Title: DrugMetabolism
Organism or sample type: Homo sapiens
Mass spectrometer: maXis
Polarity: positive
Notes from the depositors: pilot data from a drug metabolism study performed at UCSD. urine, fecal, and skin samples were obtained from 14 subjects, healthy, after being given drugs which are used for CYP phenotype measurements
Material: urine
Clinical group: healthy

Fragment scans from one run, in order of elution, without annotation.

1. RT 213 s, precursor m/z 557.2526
210.9600 7
255.1333 6
273.1725 7
281.1493 6
285.1460 18
286.1513 11
300.1584 37
301.1771 21
302.8406 7
310.0261 6
331.1291 11
332.1662 7
343.0067 8
363.2556 7
378.2556 9
385.0029 7
390.8023 8
401.0430 9
413.9132 7
414.8910 8
420.1259 7
431.8591 6
482.0723 7
490.9798 9
498.2569 7
507.8394 6
539.2259 9
557.2526 100

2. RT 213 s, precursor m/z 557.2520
151.0954 7
237.0703 7
250.0859 7
272.1914 8
273.2286 14
273.8029 6
274.2246 8
281.1905 6
285.1464 10
286.1418 7
299.1537 8
300.1317 10
300.1647 25
301.1706 19
302.1819 7
319.2263 20
331.1347 7
332.1314 10
377.9591 8
418.0327 7
427.2562 7
460.0171 9
504.5262 8
511.2409 8
539.2343 20
540.2540 16
554.2276 7
557.2524 100

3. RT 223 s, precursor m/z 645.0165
299.0231 25
337.0937 30
379.9500 22
380.7859 27
393.0620 20
422.7397 25
447.1443 34
448.2237 35
448.3295 23
448.9819 24
456.1205 34
490.7924 19
516.1334 30
540.9017 25
541.1264 22
544.0873 22
545.0193 24
549.1473 23
554.4663 41
578.0405 19
585.8585 28
611.0712 45
643.3273 28
645.0174 100

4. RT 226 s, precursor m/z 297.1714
85.0975 9
124.0705 9
125.0773 15
126.0892 38
131.0733 11
154.0742 22
166.0860 59
168.0785 7
168.1003 8
172.0836 20
172.9532 10
176.9462 8
179.1049 10
180.0747 9
180.0999 100
220.1563 6
225.1387 7
232.9276 6
235.1293 30
261.2218 8
266.8833 6
271.1376 7
284.1450 8
285.1294 7
291.1652 7
293.1716 6

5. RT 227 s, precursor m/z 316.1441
130.0626 6
134.0875 5
136.9286 5
149.0591 100
151.0700 8
159.0115 7
177.0352 6
180.0978 27
194.9633 6
213.0078 6
214.8659 6
214.9655 13
222.0413 15
232.9844 6
254.9322 5
269.8745 8
275.0028 11
293.9528 6
297.0326 7
299.1972 5
299.9637 6
303.1687 16

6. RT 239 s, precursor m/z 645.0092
279.8809 42
282.1605 27
337.1128 39
356.0479 36
358.8174 33
360.0622 34
372.0869 30
397.1487 40
426.2280 33
496.7359 25
509.0090 24
511.9746 37
520.9984 42
527.0049 30
527.1077 30
538.1067 28
540.9784 24
544.9088 24
546.0527 27
547.2073 31
558.5892 28
580.2545 43
582.9804 37
645.0046 100

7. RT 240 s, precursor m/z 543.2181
120.0575 6
183.9445 7
199.0243 11
235.1720 4
256.9251 6
274.9119 8
280.8456 4
344.1959 7
345.1866 5
364.1792 8
366.9438 14
367.1875 100
368.1946 23
369.2031 6
372.8558 4
386.1954 7
420.8031 5
431.2825 7
457.9020 6
466.9250 12
469.1702 5
516.5834 5
522.0375 5
543.2244 90

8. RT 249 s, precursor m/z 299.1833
181.0111 8
232.9785 9
239.0430 13
241.0739 7
280.2349 7
297.2194 6
299.1826 100

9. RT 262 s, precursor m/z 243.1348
98.9754 5
142.9353 10
163.0282 6
175.9788 7
176.9500 4
201.9927 5
233.9729 9
243.1358 100

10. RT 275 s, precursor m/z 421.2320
129.0612 18
147.0020 23
164.9264 15
236.9954 23
258.8550 17
263.1974 15
286.8521 15
317.9719 18
320.9698 14
321.1441 100
337.0900 17
342.8604 12
352.0471 25
378.0058 18
381.0504 21
383.6793 19
414.1596 16
418.9717 15
419.1836 15
419.3331 12

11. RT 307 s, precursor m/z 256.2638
82.9411 4
133.9823 3
143.1040 3
152.9805 5
167.0302 4
177.0213 4
195.1211 4
196.9923 3
197.0783 3
212.9310 4
212.9995 10
236.9975 3
256.2660 100

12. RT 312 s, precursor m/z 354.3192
79.0122 7
99.0505 8
113.0742 7
114.0732 8
117.0752 16
131.0883 39
135.0719 6
147.0853 10
181.0743 14
181.1259 9
187.0029 7
251.2618 11
254.2613 10
278.8291 8
293.0916 9
294.8304 16
295.0874 6
295.1502 9
313.2909 36
328.9980 7
330.9992 7
331.2573 7
331.3026 100
332.3064 11
338.3401 11
352.2187 6
352.3174 6
354.3196 86

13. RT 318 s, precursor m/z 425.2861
139.0251 9
149.0187 5
168.9004 5
180.9911 7
238.9847 6
246.2195 4
252.9797 8
265.1334 7
284.8760 4
311.0180 5
321.1627 5
333.1288 5
335.8905 5
342.9890 5
355.2892 5
365.0996 5
384.2021 5
423.2314 5
425.2841 100

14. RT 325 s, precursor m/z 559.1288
209.0404 4
223.0527 3
225.0410 4
225.0675 9
229.0086 3
234.0147 4
285.0063 4
289.9091 3
297.0882 7
301.0498 4
303.0629 5
355.0688 3
357.0412 3
357.0687 8
372.0992 3
373.0955 6
375.0957 4
375.1462 3
410.8566 4
448.1256 7
468.7585 3
521.8605 4
534.7877 3
538.4805 3
550.1945 4
555.5842 3
557.0620 4
559.1318 100

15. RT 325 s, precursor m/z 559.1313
223.0634 2
224.0614 2
225.0595 3
237.1099 1
265.1607 1
266.9944 1
298.0882 2
299.0573 5
301.0628 2
309.1335 1
357.0758 2
371.1032 2
372.0388 1
372.1078 1
372.1304 2
373.0994 5
374.0948 4
375.0852 2
417.2866 1
476.8123 1
491.1060 2
504.8886 2
506.0987 1
534.3486 1
543.3749 1
550.8855 1
557.1008 1
559.1318 100

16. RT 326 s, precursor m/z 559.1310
196.8615 3
223.0624 6
224.0596 5
225.0596 5
231.0652 4
262.9306 4
265.0050 2
266.9960 3
297.0832 7
299.0008 3
300.0636 3
301.0670 3
347.1258 3
355.0614 3
356.0924 3
358.0628 3
371.0995 3
372.1059 4
373.1023 10
375.0961 9
431.0822 3
434.8877 3
445.6651 3
478.8323 3
497.3973 5
517.0957 3
521.1169 3
559.1298 100

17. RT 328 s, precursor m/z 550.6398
142.9354 71
209.0821 82
233.8910 68
234.9794 71
267.0005 75
284.8194 71
285.0154 68
318.1371 100
324.9513 64
430.7020 100
469.6577 57
490.1674 68
506.9823 68
535.2896 57
547.3672 68
548.3173 71
548.6050 79

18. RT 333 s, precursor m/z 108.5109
76.9286 28
87.9984 100
88.9993 48
97.0046 46
98.0054 42
106.0113 34
107.0081 39

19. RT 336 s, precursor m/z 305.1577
80.9415 5
134.9634 8
174.9534 7
191.8883 6
193.0156 14
203.8934 9
219.8874 13
222.8905 7
244.8915 7
253.9057 5
254.8976 9
254.9206 7
280.9030 7
282.9002 6
305.1573 100

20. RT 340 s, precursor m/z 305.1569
97.0705 7
113.0547 7
160.0856 5
163.8995 4
195.8797 6
234.9009 7
244.0325 8
252.9091 14
254.8956 5
255.8866 7
262.8969 5
264.8822 6
270.9266 5
271.1953 5
280.8983 16
282.9005 6
285.0760 4
300.9078 6
305.1576 100

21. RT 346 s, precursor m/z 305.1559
80.9443 10
151.1094 8
152.9768 5
161.1016 5
163.1481 6
164.9159 7
223.2249 6
241.8992 7
246.8797 5
251.8797 5
252.9083 6
254.9023 5
262.0075 5
262.8395 8
262.8913 6
264.1378 6
264.8955 5
280.8981 9
280.9298 6
282.8931 9
283.8304 8
287.1331 6
303.1486 6
305.1567 100

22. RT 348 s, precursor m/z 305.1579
135.0626 5
193.8769 5
211.8970 5
212.1159 5
217.8829 9
227.0602 4
244.0327 6
246.8946 6
250.8930 6
253.9248 10
254.9405 8
263.8705 4
264.8879 5
270.8812 4
272.9109 4
278.1450 4
280.8987 15
282.8963 4
300.8482 6
303.1268 6
305.1577 100

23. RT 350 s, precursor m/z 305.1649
126.0544 51
149.0771 39
153.0334 43
167.9928 39
181.0522 55
216.8862 47
228.8985 39
234.8951 33
236.8935 59
236.9194 49
243.1339 45
252.9056 31
255.8849 51
263.8865 43
270.9126 80
280.8955 47
280.9443 45
282.8909 71
298.9114 43
299.0106 37
303.1552 100

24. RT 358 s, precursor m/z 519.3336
141.0861 9
177.0239 7
188.1019 9
190.8970 7
228.8733 5
234.9899 10
235.0506 18
277.8616 6
291.0661 6
291.0854 7
291.1158 35
301.0608 6
347.1833 62
348.1772 15
350.1862 8
393.1511 6
396.2509 7
403.2393 80
404.2457 16
405.2526 25
416.3186 5
419.5151 5
459.3029 100
460.3058 43
466.7657 7
482.2750 6
516.9740 10
517.2069 5

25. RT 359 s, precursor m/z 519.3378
80.9427 8
190.8984 23
197.0743 8
220.1373 6
235.0476 16
236.0537 6
291.1155 11
341.0178 6
342.0788 5
347.1808 100
348.1921 10
350.9421 6
353.0035 7
373.2848 5
374.8292 7
403.2383 75
404.2420 7
457.7754 12
459.3086 36
460.3038 22
481.2773 7
495.8357 9
517.2289 8
517.2878 6
517.3268 6
517.3652 10

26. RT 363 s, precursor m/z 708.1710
149.0424 5
184.0716 8
223.0559 5
224.0582 5
225.0299 5
251.1191 4
297.0759 5
299.0610 11
355.0693 5
356.0669 9
357.0716 13
358.0678 6
359.0255 12
359.0724 5
361.0392 4
371.0996 9
372.1138 9
372.1679 4
373.0997 14
374.1071 12
415.2337 5
418.0341 4
430.0836 5
431.0869 6
432.0692 4
446.1336 4
449.0932 9
708.1691 100

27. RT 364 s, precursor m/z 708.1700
97.0600 4
223.0615 11
225.0622 6
251.0408 4
285.0612 5
288.0245 4
300.0386 5
300.0775 4
301.0651 5
355.0693 6
356.0653 6
357.0671 11
358.0714 12
359.0631 7
360.0219 4
361.0298 10
362.0322 5
363.0285 4
371.1055 5
372.0996 7
373.0983 17
430.0839 4
431.0873 5
447.1197 5
448.1210 4
585.4522 4
664.8600 4
708.1703 100

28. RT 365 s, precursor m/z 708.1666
81.0164 10
107.0676 11
173.0757 15
207.0343 10
221.0923 10
223.0582 11
224.0598 9
245.8229 9
259.0954 9
265.0191 8
269.0067 12
299.0781 8
300.0838 12
341.0137 10
355.0692 13
360.0195 18
372.1066 10
373.1032 25
431.0963 13
432.9317 11
441.3055 10
447.1234 12
448.1180 13
548.9761 13
624.9995 12
645.0018 8
704.5650 15
708.1674 100

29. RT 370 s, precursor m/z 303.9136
117.9648 29
148.9580 29
191.8797 27
193.8927 24
203.8767 24
204.8919 24
210.8853 25
216.8886 53
218.8693 37
225.8916 31
225.9189 28
226.8791 27
227.8798 31
231.8598 25
234.8945 100
236.8896 24
236.9118 65
237.8897 24
244.8816 40
252.9052 41
254.8734 25
261.8723 25
262.8922 100
263.2603 33
270.9138 24
280.9015 71
298.9088 33
302.1831 25

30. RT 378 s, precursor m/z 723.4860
361.2795 6
383.1406 7
439.2068 16
495.2235 3
495.2696 21
496.2696 10
497.2721 3
551.3304 31
552.3340 9
553.3360 4
607.3926 45
608.3943 29
609.3955 3
663.4577 100
664.4602 60
665.4604 10
685.4329 40
686.4406 11
